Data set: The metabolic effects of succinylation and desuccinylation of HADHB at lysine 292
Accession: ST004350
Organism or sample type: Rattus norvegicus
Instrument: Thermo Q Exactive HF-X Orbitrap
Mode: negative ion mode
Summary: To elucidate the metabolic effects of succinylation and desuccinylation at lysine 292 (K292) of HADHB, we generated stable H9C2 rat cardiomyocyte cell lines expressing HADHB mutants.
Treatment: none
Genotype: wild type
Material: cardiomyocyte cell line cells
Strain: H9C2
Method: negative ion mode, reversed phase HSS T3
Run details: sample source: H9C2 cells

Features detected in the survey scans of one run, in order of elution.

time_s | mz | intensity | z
349 | 201.1487 | 1.0e6 | -
349 | 229.1805 | 5.2e5 | -
349 | 376.1765 | 2.5e6 | -
349 | 516.2708 | 6.5e5 | -
349 | 265.1078 | 6.4e5 | -
349 | 330.2353 | 5.8e5 | -
349 | 621.3003 | 5.4e5 | -
349 | 177.9122 | 5.0e5 | -
350 | 258.1524 | 5.1e6 | -
350 | 239.1285 | 3.3e6 | -
350 | 766.5428 | 1.1e6 | -
350 | 738.5362 | 7.9e5 | -
350 | 544.2652 | 6.3e5 | -
350 | 121.0383 | 5.0e5 | -
351 | 207.1021 | 5.1e6 | -
351 | 195.1381 | 2.0e6 | -
351 | 885.5495 | 7.4e5 | -
352 | 197.1537 | 2.3e6 | -
352 | 366.2416 | 2.3e6 | -
352 | 794.5478 | 6.8e5 | -
352 | 263.1302 | 6.0e6 | 1
352 | 286.2104 | 1.6e6 | -
352 | 509.2905 | 1.5e6 | -
352 | 751.5470 | 9.0e5 | -
353 | 276.1593 | 4.9e6 | -
353 | 321.0623 | 3.8e6 | -
353 | 225.1108 | 1.9e6 | -
353 | 195.8100 | 1.7e6 | -
353 | 764.5377 | 1.4e6 | -
354 | 313.0784 | 6.1e6 | -
354 | 217.0866 | 5.6e6 | -
354 | 243.0527 | 5.6e6 | -
354 | 149.0087 | 5.0e6 | -
354 | 165.0397 | 4.0e6 | -
354 | 276.0360 | 3.9e6 | -
354 | 227.0214 | 3.4e6 | -
354 | 479.1260 | 2.9e6 | -
354 | 283.0497 | 2.8e6 | -
354 | 96.9725 | 2.3e6 | -
354 | 242.0395 | 2.3e6 | -
354 | 283.2475 | 1.9e6 | -
354 | 744.5518 | 1.7e6 | -
354 | 766.5294 | 1.6e6 | -
354 | 532.0369 | 1.6e6 | -
354 | 269.2120 | 1.5e6 | -
354 | 255.1598 | 1.5e6 | -
354 | 243.0362 | 1.5e6 | -
354 | 99.0078 | 1.4e6 | -
354 | 94.9797 | 1.3e6 | -
355 | 285.2065 | 6.5e6 | -
355 | 816.5761 | 3.0e6 | -
355 | 790.5572 | 2.8e6 | 1
355 | 546.2812 | 1.7e6 | -
355 | 219.1388 | 1.4e6 | -
355 | 269.1755 | 1.2e6 | -
355 | 776.5737 | 1.0e6 | -
355 | 818.5947 | 5.6e6 | -
355 | 141.0910 | 3.3e6 | -
355 | 289.0876 | 3.0e6 | -
355 | 241.2164 | 1.8e6 | -
355 | 687.5446 | 1.5e6 | -
355 | 165.0910 | 1.4e6 | -
356 | 219.1023 | 5.1e6 | -
356 | 792.5721 | 2.5e6 | -
356 | 227.1639 | 2.5e6 | -
356 | 840.5756 | 1.8e6 | -
357 | 229.0868 | 2.6e6 | -
357 | 127.0752 | 2.5e6 | -
358 | 203.1071 | 4.2e6 | -
358 | 187.1334 | 3.7e6 | -
358 | 191.1067 | 1.5e6 | -
358 | 311.1854 | 5.6e6 | 1
358 | 103.0760 | 3.3e6 | -
358 | 531.2604 | 3.1e6 | -
358 | 103.0801 | 2.0e6 | -
358 | 89.0267 | 1.5e6 | -
358 | 291.1232 | 1.4e6 | -
359 | 474.2997 | 6.4e6 | -
359 | 91.5165 | 5.4e6 | -
359 | 102.8292 | 4.9e6 | -
359 | 205.9014 | 3.9e6 | -
359 | 91.7359 | 3.9e6 | -
359 | 501.3360 | 3.6e6 | 1
359 | 91.6281 | 3.5e6 | -
359 | 529.2418 | 3.3e6 | 1
359 | 206.1526 | 2.8e6 | -
359 | 206.1643 | 1.8e6 | -
359 | 392.1198 | 1.5e6 | -
359 | 119.0287 | 1.5e6 | -
359 | 96.9646 | 1.4e6 | -
359 | 481.3112 | 1.3e6 | -
359 | 85.0283 | 1.2e6 | -
359 | 105.0182 | 1.2e6 | -
360 | 469.2638 | 3.6e6 | -
360 | 223.1329 | 3.5e6 | -
360 | 408.2832 | 1.3e6 | -
361 | 229.1805 | 1.8e6 | -
361 | 192.1026 | 1.6e6 | -
361 | 118.9312 | 1.2e6 | -
361 | 377.0123 | 3.0e6 | -
361 | 329.2325 | 1.8e6 | -
362 | 395.2010 | 2.2e6 | -
362 | 496.2692 | 2.1e6 | -
362 | 193.0856 | 1.9e6 | -
362 | 470.2674 | 1.4e6 | -
362 | 315.1798 | 1.3e6 | -
362 | 142.0500 | 1.2e6 | -
362 | 127.0388 | 1.2e6 | -
363 | 204.1317 | 6.7e6 | -
363 | 265.1647 | 4.0e6 | -
363 | 239.1643 | 3.4e6 | -
363 | 229.1438 | 3.0e6 | -
363 | 201.1486 | 2.9e6 | -
363 | 247.1326 | 2.1e6 | -
363 | 149.0089 | 1.7e6 | -
363 | 311.2094 | 1.5e6 | -
363 | 471.2641 | 1.4e6 | -
363 | 309.1350 | 1.2e6 | -
363 | 88.0029 | 1.1e6 | -
363 | 117.0546 | 1.0e6 | -
364 | 255.1596 | 2.8e6 | -
364 | 647.3122 | 2.4e6 | -
364 | 549.1022 | 2.1e6 | -
364 | 276.1596 | 1.6e6 | -
364 | 195.8100 | 1.5e6 | -
364 | 350.1083 | 1.5e6 | -
364 | 156.9899 | 1.5e6 | -
364 | 239.0750 | 1.4e6 | -
364 | 287.2223 | 1.2e6 | -
364 | 158.0814 | 9.3e5 | -
364 | 265.1442 | 5.6e6 | -
364 | 153.8676 | 4.1e6 | -
364 | 142.0193 | 1.4e6 | -
364 | 619.2853 | 1.2e6 | -
364 | 201.1127 | 8.7e5 | -
364 | 242.1468 | 8.1e5 | -
365 | 180.0657 | 1.3e6 | -
365 | 243.0098 | 1.1e6 | -
365 | 146.0446 | 1.1e6 | -
365 | 542.2873 | 9.1e5 | -
366 | 213.1491 | 6.7e6 | 1
366 | 269.1207 | 4.4e6 | -
366 | 207.1021 | 3.7e6 | -
366 | 203.1286 | 2.1e6 | -
366 | 194.1179 | 2.0e6 | -
366 | 155.0703 | 1.0e6 | -
366 | 345.1468 | 9.7e5 | -
366 | 447.1336 | 8.8e5 | -
366 | 221.0668 | 8.1e5 | -
366 | 286.2097 | 7.6e5 | -
366 | 104.0341 | 6.8e5 | -
367 | 117.0183 | 4.4e6 | -
367 | 309.1702 | 3.1e6 | -
367 | 505.2066 | 1.6e6 | -
367 | 155.0008 | 1.6e6 | -
367 | 481.1641 | 1.5e6 | -
367 | 842.5801 | 1.4e6 | -
367 | 143.0340 | 1.1e6 | -
367 | 234.9756 | 1.1e6 | -
367 | 179.1073 | 1.1e6 | -
367 | 243.1597 | 1.7e6 | -
367 | 94.9240 | 1.1e6 | -
367 | 739.5391 | 9.8e5 | -
367 | 131.0702 | 9.4e5 | -
367 | 171.0270 | 7.9e5 | -
367 | 295.1544 | 7.2e5 | -
367 | 173.1172 | 6.9e5 | -
368 | 329.1523 | 2.6e6 | -
368 | 285.1158 | 2.4e6 | -
368 | 283.1105 | 2.2e6 | -
368 | 279.1237 | 1.9e6 | -
368 | 159.0444 | 1.0e6 | -
368 | 736.5150 | 8.5e5 | -
368 | 145.0860 | 6.9e5 | -
368 | 196.8940 | 6.9e5 | -
368 | 127.0752 | 6.3e5 | -
369 | 221.1534 | 5.7e6 | 1
369 | 220.1469 | 3.3e6 | -
369 | 359.0892 | 1.1e6 | -
369 | 229.2138 | 1.0e6 | -
369 | 281.0581 | 1.0e6 | -
369 | 309.2069 | 9.4e5 | -
369 | 159.0651 | 8.3e5 | -
369 | 141.0091 | 7.2e5 | -
369 | 114.0185 | 5.6e5 | -
370 | 155.8648 | 2.3e6 | -
370 | 225.0505 | 2.1e6 | -
370 | 687.5469 | 1.9e6 | -
370 | 272.1681 | 1.6e6 | -
370 | 546.2811 | 1.5e6 | -
370 | 151.0613 | 1.2e6 | -
370 | 461.6816 | 9.0e5 | -
370 | 265.1808 | 6.6e5 | -
370 | 157.0497 | 5.9e5 | -
370 | 766.5437 | 2.6e6 | -
370 | 465.3161 | 1.9e6 | -
370 | 323.1489 | 1.7e6 | -
370 | 269.2113 | 1.1e6 | -
370 | 621.3004 | 1.0e6 | -
370 | 185.0812 | 8.3e5 | -
370 | 434.1295 | 5.8e5 | -
371 | 298.1657 | 5.1e6 | -
371 | 465.1683 | 3.4e6 | 1
371 | 176.1440 | 1.7e6 | -
371 | 269.1755 | 1.5e6 | -
371 | 351.1822 | 9.1e5 | -
371 | 91.0211 | 7.9e5 | -
371 | 702.5461 | 7.9e5 | -
371 | 102.0549 | 6.1e5 | -
371 | 574.3116 | 5.3e5 | -
372 | 191.1067 | 4.5e6 | -
372 | 209.1536 | 2.7e6 | -
372 | 281.2486 | 2.4e6 | -
372 | 789.6101 | 2.4e6 | -
372 | 542.2342 | 2.3e6 | 1
372 | 764.5984 | 1.3e6 | -
372 | 775.5409 | 1.2e6 | -
372 | 243.0622 | 8.0e5 | -
372 | 257.0804 | 7.6e5 | -
372 | 331.1423 | 7.0e5 | -
372 | 279.2327 | 6.8e5 | -
372 | 430.1956 | 6.2e5 | -
372 | 159.9385 | 6.1e5 | -
372 | 871.6965 | 5.4e5 | -
373 | 526.2933 | 2.5e6 | -
373 | 283.1908 | 2.5e6 | -
373 | 422.1633 | 9.7e5 | -
373 | 289.0717 | 8.1e5 | -
373 | 124.0394 | 5.0e5 | -
373 | 112.0506 | 5.0e6 | -
373 | 233.1037 | 3.3e6 | -
373 | 473.2201 | 3.0e6 | 1
373 | 293.1235 | 1.8e6 | -
373 | 767.5462 | 1.2e6 | -
373 | 759.5621 | 1.0e6 | -
373 | 218.1306 | 9.8e5 | -
373 | 199.0969 | 5.0e5 | -
374 | 300.0259 | 3.3e6 | -
374 | 395.2432 | 3.3e6 | -
374 | 208.0606 | 1.6e6 | -
374 | 301.0226 | 1.3e6 | -
374 | 141.0909 | 8.5e5 | -
374 | 802.5908 | 6.4e5 | -
375 | 369.2028 | 4.1e6 | 1
375 | 867.5943 | 1.2e6 | -
375 | 277.0901 | 1.0e6 | -
375 | 834.5253 | 8.3e5 | -
375 | 492.3463 | 7.8e5 | -
375 | 172.1417 | 7.5e5 | -
375 | 203.1071 | 6.9e5 | -
376 | 200.0106 | 5.9e6 | -
376 | 202.0083 | 2.2e6 | -
376 | 804.5806 | 1.9e6 | 1
376 | 847.6313 | 1.4e6 | -
376 | 267.1718 | 1.2e6 | -
376 | 291.1243 | 1.2e6 | -
376 | 598.3095 | 9.8e5 | -
376 | 310.1471 | 9.2e5 | -
376 | 210.0761 | 8.9e5 | -
376 | 474.6875 | 8.8e5 | -
376 | 281.1754 | 8.1e5 | -
376 | 833.5169 | 7.9e5 | -
376 | 832.6134 | 7.8e5 | -
376 | 337.1348 | 7.7e5 | -
376 | 821.6075 | 6.6e5 | -
376 | 84.6202 | 5.8e5 | -
376 | 351.2168 | 5.8e5 | -
376 | 796.5472 | 5.0e5 | -
376 | 307.1549 | 3.1e6 | -
376 | 804.5714 | 2.1e6 | 1
376 | 465.3207 | 1.9e6 | -
376 | 203.1430 | 1.4e6 | -
376 | 207.1386 | 1.0e6 | -
376 | 768.5402 | 1.0e6 | -
376 | 339.2176 | 1.0e6 | -
376 | 601.3217 | 8.8e5 | -
376 | 152.0341 | 8.5e5 | -
376 | 129.0373 | 7.8e5 | -
376 | 870.6200 | 6.5e5 | -
377 | 309.1701 | 4.6e6 | 1
377 | 247.1700 | 4.3e6 | -
377 | 233.1170 | 3.0e6 | -
377 | 224.1653 | 1.3e6 | -
377 | 253.0745 | 1.1e6 | -
377 | 411.2787 | 8.0e5 | -
377 | 814.5616 | 7.9e5 | -
377 | 434.2125 | 7.5e5 | -
377 | 291.1602 | 7.4e5 | -
377 | 869.6005 | 7.4e5 | -
377 | 151.0387 | 6.1e5 | -
378 | 315.2546 | 5.5e6 | 1
378 | 223.1330 | 5.3e6 | -
378 | 456.3350 | 4.6e6 | 1
378 | 394.3043 | 2.1e6 | -
378 | 279.1586 | 2.1e6 | -
378 | 209.1180 | 1.6e6 | -
378 | 299.1855 | 1.4e6 | -
378 | 269.1390 | 1.3e6 | -
378 | 197.1538 | 1.2e6 | -
378 | 431.2858 | 1.1e6 | -
378 | 779.5676 | 9.4e5 | -
378 | 725.5243 | 8.0e5 | -
378 | 301.2011 | 5.6e5 | -
378 | 284.1947 | 5.4e5 | -
379 | 840.5771 | 4.1e6 | -
379 | 343.2130 | 3.3e6 | -
379 | 373.0437 | 1.8e6 | 1
379 | 467.0640 | 8.1e5 | -
379 | 116.9371 | 6.2e5 | -
379 | 484.2751 | 6.2e5 | -
379 | 727.5426 | 5.1e5 | -
379 | 248.0798 | 1.8e6 | -
379 | 745.5670 | 6.4e5 | -
379 | 295.2635 | 6.2e5 | -
380 | 247.0972 | 3.5e6 | -
380 | 868.6093 | 2.2e6 | -
380 | 357.0126 | 1.5e6 | -
380 | 267.1229 | 7.1e5 | -
380 | 528.3085 | 6.8e5 | -
380 | 309.2060 | 6.7e5 | -
380 | 141.0226 | 6.2e5 | -
381 | 844.6078 | 6.8e6 | -
381 | 139.0392 | 6.5e6 | -
381 | 465.1674 | 4.8e6 | 1
381 | 763.5928 | 4.4e6 | -
381 | 817.5771 | 2.7e6 | -
381 | 205.0475 | 2.5e6 | -
381 | 217.0862 | 2.5e6 | -
381 | 375.0232 | 2.4e6 | -
381 | 243.1957 | 2.3e6 | -
381 | 866.5946 | 2.3e6 | -
381 | 429.1918 | 2.2e6 | -
381 | 219.1021 | 2.0e6 | -
381 | 111.0803 | 1.7e6 | -
381 | 843.5920 | 1.7e6 | -
381 | 794.5476 | 1.5e6 | -
381 | 550.3129 | 9.4e5 | -
381 | 508.3415 | 8.9e5 | -
382 | 413.2291 | 3.8e6 | 1
382 | 764.5367 | 3.3e6 | -
382 | 424.2479 | 3.0e6 | 1
382 | 193.1230 | 2.6e6 | -
382 | 201.1490 | 2.1e6 | -
382 | 847.6177 | 1.7e6 | -
382 | 777.5620 | 1.4e6 | -
382 | 688.5455 | 1.1e6 | -
382 | 147.0292 | 8.0e5 | -
382 | 452.2763 | 5.1e6 | 1
382 | 767.5464 | 2.0e6 | -
382 | 205.1229 | 1.8e6 | -
382 | 101.0597 | 1.7e6 | -
382 | 241.0237 | 1.6e6 | -
382 | 116.0342 | 1.6e6 | -
382 | 764.6098 | 1.2e6 | -
382 | 356.2630 | 1.2e6 | -
382 | 223.0157 | 1.1e6 | -
382 | 102.0186 | 1.0e6 | -
382 | 271.1544 | 8.8e5 | -
383 | 762.5869 | 5.8e6 | -
383 | 242.1440 | 5.5e6 | -
383 | 337.1651 | 4.6e6 | -
383 | 271.1916 | 4.4e6 | -
383 | 220.1625 | 4.3e6 | -
383 | 217.1432 | 3.6e6 | -
383 | 724.5198 | 2.9e6 | -
383 | 744.5521 | 2.7e6 | -
383 | 885.5498 | 2.5e6 | -
383 | 179.1072 | 2.4e6 | -
383 | 842.5949 | 2.4e6 | -
383 | 841.5838 | 2.4e6 | -
383 | 318.2719 | 1.5e6 | -
383 | 161.1527 | 1.3e6 | -
383 | 99.0078 | 1.3e6 | -
383 | 453.0099 | 1.2e6 | -
383 | 467.1648 | 1.2e6 | -
383 | 554.3469 | 1.0e6 | -
384 | 776.5598 | 3.3e6 | -
384 | 575.3479 | 3.0e6 | -
384 | 793.5780 | 2.6e6 | -
384 | 752.5563 | 2.5e6 | -
384 | 716.5245 | 2.4e6 | 1
384 | 736.5257 | 1.8e6 | -
384 | 788.5352 | 1.6e6 | -
384 | 762.5146 | 1.6e6 | -
384 | 745.5014 | 1.4e6 | -
384 | 181.1223 | 1.3e6 | -
384 | 225.0072 | 1.1e6 | -
384 | 771.5107 | 1.1e6 | -
384 | 89.0269 | 1.1e6 | -
384 | 129.0909 | 9.6e5 | -
384 | 467.3330 | 9.2e5 | -
385 | 194.0815 | 6.0e6 | -
385 | 816.5773 | 5.1e6 | -
385 | 883.5314 | 5.1e6 | 1
385 | 791.5616 | 4.0e6 | -
385 | 597.3056 | 3.3e6 | -
385 | 737.5365 | 2.5e6 | -
385 | 857.5186 | 2.0e6 | 1
385 | 775.5409 | 2.0e6 | -
385 | 337.1318 | 1.7e6 | -
